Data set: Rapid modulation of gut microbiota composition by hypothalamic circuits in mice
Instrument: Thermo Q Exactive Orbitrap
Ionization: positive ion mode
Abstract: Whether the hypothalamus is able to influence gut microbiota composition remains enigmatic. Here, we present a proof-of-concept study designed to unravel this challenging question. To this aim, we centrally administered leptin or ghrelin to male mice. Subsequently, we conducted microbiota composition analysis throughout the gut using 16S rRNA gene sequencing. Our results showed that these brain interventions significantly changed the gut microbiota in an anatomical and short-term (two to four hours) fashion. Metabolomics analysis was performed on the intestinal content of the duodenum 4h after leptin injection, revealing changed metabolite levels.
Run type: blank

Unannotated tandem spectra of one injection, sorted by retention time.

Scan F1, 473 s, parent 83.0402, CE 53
peak_mz;RA
57.6728;81
57.7316;87
57.7892;100
60.8707;95
70.2744;89
71.8684;95

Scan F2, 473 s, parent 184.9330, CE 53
peak_mz;RA
84.0057;35
84.0444;100
92.0019;54
144.0667;46

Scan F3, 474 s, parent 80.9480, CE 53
peak_mz;RA
53.9979;48
54.0343;100

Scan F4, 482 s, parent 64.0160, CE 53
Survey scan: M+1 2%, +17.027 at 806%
peak_mz;RA
52.9512;22
54.3052;21
60.5632;23
64.0183;100

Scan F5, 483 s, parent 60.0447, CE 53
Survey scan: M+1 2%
peak_mz;RA
60.0447;20
60.0811;100

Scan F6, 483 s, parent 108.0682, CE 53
peak_mz;RA
62.9997;100
73.5617;37
76.6049;35

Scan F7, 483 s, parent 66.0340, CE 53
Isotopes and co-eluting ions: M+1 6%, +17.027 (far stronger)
peak_mz;RA
52.2418;3
66.0340;100

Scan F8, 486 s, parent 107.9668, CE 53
peak_mz;RA
54.0832;32
56.9676;24
62.9998;100
77.9828;27
81.0813;28

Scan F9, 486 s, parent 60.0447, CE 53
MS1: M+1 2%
peak_mz;RA
50.0586;100
51.8439;82

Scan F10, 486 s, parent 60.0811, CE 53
peak_mz;RA
60.0447;20
60.0811;100

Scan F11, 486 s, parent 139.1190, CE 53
peak_mz;RA
92.0034;33
92.1103;100
93.0448;30
121.0396;57

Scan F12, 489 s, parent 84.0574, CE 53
peak_mz;RA
53.0026;88
56.0498;100
56.9991;40
59.0330;40
59.0359;39

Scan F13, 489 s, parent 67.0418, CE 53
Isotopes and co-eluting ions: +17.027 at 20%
peak_mz;RA
64.0565;100

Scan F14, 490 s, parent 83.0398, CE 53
peak_mz;RA
53.9594;95
74.7987;100

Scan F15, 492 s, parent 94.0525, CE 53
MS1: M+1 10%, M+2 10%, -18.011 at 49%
peak_mz;RA
52.0188;100
53.4328;57
68.4949;60
73.5890;79
76.5264;70
94.0527;89

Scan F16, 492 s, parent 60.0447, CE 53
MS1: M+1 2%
peak_mz;RA
51.2220;100

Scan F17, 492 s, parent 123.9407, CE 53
peak_mz;RA
59.0681;47
77.0915;100
83.0607;79

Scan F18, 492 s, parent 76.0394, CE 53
peak_mz;RA
50.2647;16
56.6175;22
58.0656;100
62.6744;16
62.7855;19
65.6246;17

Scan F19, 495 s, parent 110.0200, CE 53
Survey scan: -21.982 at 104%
peak_mz;RA
50.9877;14
69.0448;100
92.0704;21

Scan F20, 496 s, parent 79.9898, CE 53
peak_mz;RA
60.0907;100

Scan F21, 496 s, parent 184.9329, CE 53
peak_mz;RA
78.9545;69
79.0473;74
83.9867;62
84.0446;86
92.0032;100
127.9643;68
129.0257;74
144.0654;95

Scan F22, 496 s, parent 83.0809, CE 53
peak_mz;RA
56.0501;100
78.5635;88
79.8110;92

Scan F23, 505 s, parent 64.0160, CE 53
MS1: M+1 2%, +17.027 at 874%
peak_mz;RA
55.3312;38
56.4174;33
57.7760;35
64.0186;100

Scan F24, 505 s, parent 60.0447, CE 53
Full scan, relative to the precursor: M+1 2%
peak_mz;RA
60.0447;14
60.0811;100

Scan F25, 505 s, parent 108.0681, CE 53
peak_mz;RA
61.8272;60
62.9999;100
64.4257;52
77.8362;53
92.3052;59

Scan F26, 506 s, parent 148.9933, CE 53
peak_mz;RA
52.8880;74
58.9183;74
102.2620;91
113.5415;100
130.0968;95

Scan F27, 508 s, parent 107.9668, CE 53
peak_mz;RA
63.0000;100
65.0221;35

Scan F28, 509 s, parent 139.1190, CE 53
peak_mz;RA
92.1105;89
98.0603;49
121.0397;100
130.8634;26

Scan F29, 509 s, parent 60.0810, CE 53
peak_mz;RA
60.0447;16
60.0811;100

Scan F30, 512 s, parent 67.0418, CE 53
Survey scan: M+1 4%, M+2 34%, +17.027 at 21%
peak_mz;RA
50.2705;100
55.7825;89

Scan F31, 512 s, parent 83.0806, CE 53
peak_mz;RA
50.3171;80
50.9711;90
54.4584;98
61.5916;88
70.2017;100
71.7324;87

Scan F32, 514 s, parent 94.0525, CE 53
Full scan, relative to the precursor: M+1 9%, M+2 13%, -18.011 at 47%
peak_mz;RA
52.0185;100
58.9550;49
63.8970;48
94.0528;98

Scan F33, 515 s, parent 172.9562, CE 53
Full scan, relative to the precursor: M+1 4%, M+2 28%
peak_mz;RA
69.0700;7
86.0965;100
132.1020;29

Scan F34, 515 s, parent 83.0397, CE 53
peak_mz;RA
53.3599;83
61.0943;100
68.8503;80

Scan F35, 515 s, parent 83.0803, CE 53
peak_mz;RA
51.3290;97
62.6847;89
66.3927;100
68.7927;89
76.8597;96

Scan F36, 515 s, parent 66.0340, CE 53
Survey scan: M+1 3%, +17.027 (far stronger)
peak_mz;RA
66.0340;100

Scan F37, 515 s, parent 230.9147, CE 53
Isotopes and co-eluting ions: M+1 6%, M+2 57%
peak_mz;RA
60.4930;49
66.8326;39
70.1913;38
77.5419;47
81.2004;37
92.0036;100
133.0123;42
181.3572;46
185.8682;51
217.5188;42

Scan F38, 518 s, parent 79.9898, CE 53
peak_mz;RA
52.0184;86
53.0025;100
75.5992;95

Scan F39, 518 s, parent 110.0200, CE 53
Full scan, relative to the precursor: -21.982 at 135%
peak_mz;RA
69.0449;100
88.0659;17
92.0042;21

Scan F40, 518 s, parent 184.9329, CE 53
peak_mz;RA
54.1852;87
67.5161;76
78.5212;92
85.5139;100
126.0579;86

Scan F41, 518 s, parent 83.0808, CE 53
peak_mz;RA
52.3262;92
65.2979;100

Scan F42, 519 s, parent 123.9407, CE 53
peak_mz;RA
77.0913;100
83.0604;38
88.0013;19
114.8744;25
117.9246;20

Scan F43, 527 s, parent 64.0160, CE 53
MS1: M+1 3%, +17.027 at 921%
peak_mz;RA
64.0187;100

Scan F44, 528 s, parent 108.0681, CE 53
peak_mz;RA
62.9998;100
96.2317;32

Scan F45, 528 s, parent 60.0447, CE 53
peak_mz;RA
60.0447;16
60.0811;100

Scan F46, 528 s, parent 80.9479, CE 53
peak_mz;RA
53.9979;36
54.0343;100

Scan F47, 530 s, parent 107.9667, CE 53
peak_mz;RA
63.0000;100
69.5283;57
80.3909;56
87.6298;65

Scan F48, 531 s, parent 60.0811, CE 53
peak_mz;RA
60.0447;14
60.0811;100

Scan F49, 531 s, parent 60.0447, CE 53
peak_mz;RA
57.9270;99
58.0855;100

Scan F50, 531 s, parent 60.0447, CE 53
peak_mz;RA
54.0259;100
54.7966;71
57.4805;75

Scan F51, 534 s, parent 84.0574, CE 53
peak_mz;RA
53.0026;69
56.0499;100
62.0247;47

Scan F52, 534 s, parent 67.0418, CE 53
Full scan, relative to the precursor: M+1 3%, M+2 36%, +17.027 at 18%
peak_mz;RA
50.2807;100
63.1838;99

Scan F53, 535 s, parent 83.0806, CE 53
peak_mz;RA
60.9477;73
62.4747;80
77.8294;100

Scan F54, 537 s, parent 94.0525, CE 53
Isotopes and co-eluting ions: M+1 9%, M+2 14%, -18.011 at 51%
peak_mz;RA
52.0187;100
54.0343;52
61.9091;28
92.0027;41

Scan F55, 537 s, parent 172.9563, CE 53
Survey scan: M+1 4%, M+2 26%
peak_mz;RA
69.0699;4
86.0965;100
132.1023;21

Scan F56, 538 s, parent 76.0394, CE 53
peak_mz;RA
58.0654;100
63.9132;22

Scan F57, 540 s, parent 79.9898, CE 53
peak_mz;RA
52.0188;68
53.0219;100
54.6568;68
69.0400;91

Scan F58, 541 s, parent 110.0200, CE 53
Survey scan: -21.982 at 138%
peak_mz;RA
62.8846;40
69.0449;100
87.0090;30
92.0042;41

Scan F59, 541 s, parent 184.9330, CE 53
peak_mz;RA
56.5436;95
92.0010;100
167.0084;80
181.2647;92

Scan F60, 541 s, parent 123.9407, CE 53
peak_mz;RA
51.9408;11
59.0503;12
59.0680;22
77.0913;100
83.0601;15
92.0042;18

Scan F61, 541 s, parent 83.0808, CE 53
peak_mz;RA
62.0633;100

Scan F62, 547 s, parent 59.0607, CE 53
peak_mz;RA
54.3938;100

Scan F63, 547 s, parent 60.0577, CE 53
peak_mz;RA
60.0578;35
60.0641;100
60.0811;16

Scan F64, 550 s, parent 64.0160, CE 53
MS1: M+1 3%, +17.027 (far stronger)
peak_mz;RA
50.9605;27
51.2318;29
51.6831;30
60.8323;33
64.0184;100

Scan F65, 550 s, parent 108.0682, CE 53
peak_mz;RA
56.0774;35
63.0000;100
74.8865;36

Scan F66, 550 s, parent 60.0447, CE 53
peak_mz;RA
60.0579;32
60.0641;100
60.0811;44

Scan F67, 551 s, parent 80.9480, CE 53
peak_mz;RA
53.9979;42
54.0343;100

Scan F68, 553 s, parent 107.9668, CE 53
peak_mz;RA
62.9998;100
66.0341;69
72.0808;79
73.8891;49

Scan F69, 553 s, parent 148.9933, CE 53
peak_mz;RA
51.1054;90
90.8834;100
121.5048;95

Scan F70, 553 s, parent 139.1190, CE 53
peak_mz;RA
83.0607;15
85.9949;15
90.9809;16
92.1106;42
121.0397;100

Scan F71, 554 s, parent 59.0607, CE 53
peak_mz;RA
50.2117;100

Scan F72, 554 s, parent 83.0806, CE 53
peak_mz;RA
50.8235;93
52.4001;96
54.0547;92
54.1789;99
54.4463;88
56.6012;98
58.2906;85
61.4898;89
75.8828;100

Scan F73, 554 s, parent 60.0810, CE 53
peak_mz;RA
60.0447;12
60.0582;6
60.0641;20
60.0811;100

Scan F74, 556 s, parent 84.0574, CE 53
peak_mz;RA
51.0199;51
56.0499;100

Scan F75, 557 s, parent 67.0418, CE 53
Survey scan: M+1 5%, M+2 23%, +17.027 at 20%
peak_mz;RA
50.3781;100
52.2921;81
54.7049;96

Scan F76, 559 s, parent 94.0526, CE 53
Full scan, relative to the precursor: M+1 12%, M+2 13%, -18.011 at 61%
peak_mz;RA
52.0186;100
53.1039;39
56.7478;43
57.4017;40
65.2494;49
72.5712;45
94.0527;62

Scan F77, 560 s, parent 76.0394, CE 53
peak_mz;RA
51.1913;16
51.3673;16
54.2582;16
56.8618;16
58.0657;100
64.6181;18
72.1619;19

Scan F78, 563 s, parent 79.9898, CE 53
peak_mz;RA
57.9972;69
70.7856;62
76.8933;100

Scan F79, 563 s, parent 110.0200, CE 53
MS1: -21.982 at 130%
peak_mz;RA
64.9967;32
69.0447;100
80.0507;29

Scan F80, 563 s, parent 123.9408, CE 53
peak_mz;RA
59.0680;34
63.0451;22
77.0914;100
83.9504;25
92.0045;35
107.9583;25

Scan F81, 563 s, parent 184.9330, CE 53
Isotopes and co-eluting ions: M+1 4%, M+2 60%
peak_mz;RA
56.7880;33
62.7668;30
92.0007;100
108.6608;33
144.0649;38
148.8636;35

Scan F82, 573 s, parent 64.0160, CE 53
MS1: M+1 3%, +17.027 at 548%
peak_mz;RA
63.4579;44
64.0183;100

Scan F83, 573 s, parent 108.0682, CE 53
peak_mz;RA
62.9998;96
92.0044;100

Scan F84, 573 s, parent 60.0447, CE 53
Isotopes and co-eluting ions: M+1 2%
peak_mz;RA
60.0447;9
60.0558;2
60.0811;100

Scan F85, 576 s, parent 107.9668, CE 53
peak_mz;RA
51.9020;33
62.9999;100
71.9724;41

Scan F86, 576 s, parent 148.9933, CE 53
peak_mz;RA
51.4722;57
52.0969;53
88.8944;67
92.0035;100
98.3701;64

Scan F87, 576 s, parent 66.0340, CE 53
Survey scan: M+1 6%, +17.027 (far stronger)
peak_mz;RA
63.5171;3
66.0341;100

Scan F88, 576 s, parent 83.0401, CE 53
peak_mz;RA
54.8463;89
57.1468;100
75.3081;97

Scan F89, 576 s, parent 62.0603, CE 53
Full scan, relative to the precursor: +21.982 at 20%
peak_mz;RA
55.9782;21
62.0603;100

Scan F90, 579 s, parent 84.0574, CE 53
peak_mz;RA
56.0499;100

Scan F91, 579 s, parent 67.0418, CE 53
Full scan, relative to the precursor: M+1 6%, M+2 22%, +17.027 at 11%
peak_mz;RA
66.0340;87
67.0294;100
67.0374;15

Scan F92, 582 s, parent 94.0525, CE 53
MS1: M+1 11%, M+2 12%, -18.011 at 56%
peak_mz;RA
52.0186;100
52.9322;30
60.8941;28
64.0697;30
94.0525;59

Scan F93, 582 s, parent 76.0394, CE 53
peak_mz;RA
58.0655;100
61.3776;18

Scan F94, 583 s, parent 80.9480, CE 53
peak_mz;RA
53.9979;45
54.0343;100

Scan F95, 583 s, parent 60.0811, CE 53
peak_mz;RA
60.0447;10
60.0557;4
60.0811;100

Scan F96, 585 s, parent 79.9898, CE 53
peak_mz;RA
53.0219;100
77.1565;77

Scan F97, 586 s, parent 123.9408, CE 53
peak_mz;RA
59.0679;49
77.0914;100
83.0604;34
102.9911;22

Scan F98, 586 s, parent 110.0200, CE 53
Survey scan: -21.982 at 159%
peak_mz;RA
64.9966;34
69.0449;100

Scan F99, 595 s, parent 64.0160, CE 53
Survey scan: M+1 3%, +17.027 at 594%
peak_mz;RA
64.0184;100

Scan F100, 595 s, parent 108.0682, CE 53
peak_mz;RA
58.9579;59
62.9999;100
68.9881;83
82.0780;73
